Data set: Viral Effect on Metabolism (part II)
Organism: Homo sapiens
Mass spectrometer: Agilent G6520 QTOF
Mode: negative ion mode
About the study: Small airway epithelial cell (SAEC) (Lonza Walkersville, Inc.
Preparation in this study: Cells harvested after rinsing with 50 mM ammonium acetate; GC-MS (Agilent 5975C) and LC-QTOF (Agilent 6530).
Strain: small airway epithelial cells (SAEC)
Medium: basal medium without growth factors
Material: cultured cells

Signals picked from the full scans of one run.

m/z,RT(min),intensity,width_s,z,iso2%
134.036,17.88,1.3e3,15,-,-
196.036,17.88,1.0e3,16,-,-
219.016,17.88,9.7e2,11,-,-
208.937,17.88,9.3e2,6,-,-
202.053,17.88,9.0e2,98,-,-
445.291,17.89,1.1e3,28,-,-
199.044,17.89,8.9e2,13,-,-
179.030,17.89,8.6e2,12,-,-
706.994,17.89,7.8e2,114,-,-
517.280,17.89,7.6e2,7,-,-
417.268,17.91,9.8e2,108,-,-
565.321,17.93,1.1e3,45,-,-
490.306,17.93,8.1e2,26,-,-
199.171,17.93,8.0e2,32,-,-
186.996,17.94,1.2e3,13,-,-
475.295,17.94,9.0e2,11,-,-
278.153,17.94,8.0e2,45,-,-
210.919,17.96,1.3e3,72,-,-
325.021,17.96,8.3e2,27,-,-
234.925,17.98,8.4e2,39,-,-
188.940,17.98,7.9e2,21,-,-
116.071,17.98,7.9e2,56,-,-
583.343,17.99,1.3e3,144,-,-
477.332,18.03,1.1e3,44,-,-
610.347,18.03,8.7e2,54,-,-
431.279,18.03,8.5e2,15,-,-
233.922,18.03,8.0e2,6,-,-
365.232,18.04,1.6e3,50,-,-
475.299,18.04,1.2e3,19,-,-
460.309,18.04,9.5e2,23,-,-
176.977,18.04,8.3e2,23,-,-
603.349,18.04,7.8e2,42,-,-
205.054,18.06,8.5e2,42,-,-
404.231,18.06,7.8e2,12,-,-
359.204,18.06,7.6e2,35,-,-
448.271,18.08,1.4e3,82,-,-
329.030,18.08,9.9e2,23,-,-
255.024,18.08,7.7e2,9,-,-
330.986,18.08,7.5e2,6,-,-
431.274,18.09,9.1e2,23,-,-
